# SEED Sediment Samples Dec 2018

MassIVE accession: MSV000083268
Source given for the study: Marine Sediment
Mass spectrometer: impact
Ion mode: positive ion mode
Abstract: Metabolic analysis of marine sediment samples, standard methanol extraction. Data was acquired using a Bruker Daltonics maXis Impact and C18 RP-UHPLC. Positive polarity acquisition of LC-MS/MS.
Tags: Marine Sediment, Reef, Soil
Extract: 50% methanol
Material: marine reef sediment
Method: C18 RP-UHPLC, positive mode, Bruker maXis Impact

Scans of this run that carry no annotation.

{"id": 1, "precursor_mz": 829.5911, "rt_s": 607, "MZ": [158.9616,200.9473,216.9186,218.9154,226.9491,284.9047,294.9316,352.8940,354.8894,362.9221,420.8804,422.8811,430.9050,829.5944], "RelativeIntensity": [100,54,280,63,707,51,67,179,47,110,190,90,85,999]}

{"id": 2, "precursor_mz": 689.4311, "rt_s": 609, "MZ": [90.9758,158.9625,200.9496,216.9196,218.9188,226.9484,294.9412,352.8947,362.9169,420.8768,619.5240,686.4378,687.4385,689.4262], "RelativeIntensity": [176,226,119,714,184,999,66,175,84,129,61,84,93,254]}

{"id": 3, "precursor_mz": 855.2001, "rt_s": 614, "MZ": [158.9617,174.9504,200.9497,216.9197,226.9492,242.9358,310.9244,336.9251,378.9105,446.8987,447.8947,514.8855,853.5486,855.1999], "RelativeIntensity": [54,21,58,45,129,37,59,17,34,42,18,45,29,999]}

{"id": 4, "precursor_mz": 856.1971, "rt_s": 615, "MZ": [158.9605,200.9500,216.9233,226.9483,242.9360,310.9230,362.9211,378.9104,420.8757,446.9005,514.8834,582.8732,825.0320,856.2017], "RelativeIntensity": [292,368,205,999,210,358,135,493,186,315,174,176,153,812]}

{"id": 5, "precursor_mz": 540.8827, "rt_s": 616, "MZ": [90.9777,158.9610,200.9492,216.9220,226.8741,226.9476,252.8740,256.2603,257.2666,282.2773,283.2620,284.2904,311.2933,312.2953], "RelativeIntensity": [35,87,999,34,27,28,27,148,35,63,44,36,127,47]}

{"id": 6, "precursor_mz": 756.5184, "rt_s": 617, "MZ": [90.9736,158.9614,200.9500,216.9196,218.9163,226.9481,294.9364,352.8951,362.9211,412.8512,420.8835,712.3806,753.4877,756.5188], "RelativeIntensity": [139,253,136,625,98,999,79,383,203,73,175,65,84,839]}

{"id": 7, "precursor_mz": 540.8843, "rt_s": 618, "MZ": [64.9765,90.9737,158.9592,200.9495,208.8883,216.9191,226.9495,252.8742,256.2590,282.2750,283.2633,284.2885,311.2928,539.2922], "RelativeIntensity": [79,45,37,999,33,35,33,31,143,40,57,36,102,31]}

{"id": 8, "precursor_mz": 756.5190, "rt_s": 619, "MZ": [90.9762,158.9630,200.9485,216.9197,218.9173,226.9487,352.8904,354.8899,362.9218,420.8773,430.9094,721.9791,753.4977,756.5219], "RelativeIntensity": [45,201,167,475,156,999,172,53,205,177,61,61,44,482]}

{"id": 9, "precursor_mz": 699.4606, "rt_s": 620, "MZ": [90.9739,158.9621,159.9654,200.9497,216.9173,226.9485,232.9095,234.9062,294.9348,326.8899,362.9209,430.9102,498.8929,699.4577], "RelativeIntensity": [50,263,30,164,53,999,30,20,35,22,147,50,27,236]}

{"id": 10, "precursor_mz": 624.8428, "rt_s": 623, "MZ": [90.9748,158.9616,200.9475,216.9203,218.9158,226.9491,393.9667,415.9706,455.9808,477.9822,539.9999,558.0133,622.0228,623.0258], "RelativeIntensity": [50,112,37,115,30,154,35,24,22,38,105,35,999,153]}

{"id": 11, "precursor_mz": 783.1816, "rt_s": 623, "MZ": [90.9773,158.9630,200.9527,216.9189,218.9144,226.9502,310.9234,336.9185,362.9271,647.3972,647.8921,779.5142,780.5087,783.1760], "RelativeIntensity": [42,208,110,247,45,403,88,52,50,95,54,49,53,999]}

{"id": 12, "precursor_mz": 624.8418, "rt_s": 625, "MZ": [90.9746,158.9624,200.9491,216.9192,218.9162,226.9483,393.9682,455.9804,475.9845,477.9854,539.9994,558.0169,622.0236,623.0256], "RelativeIntensity": [36,103,26,153,49,181,31,21,28,51,113,31,999,170]}
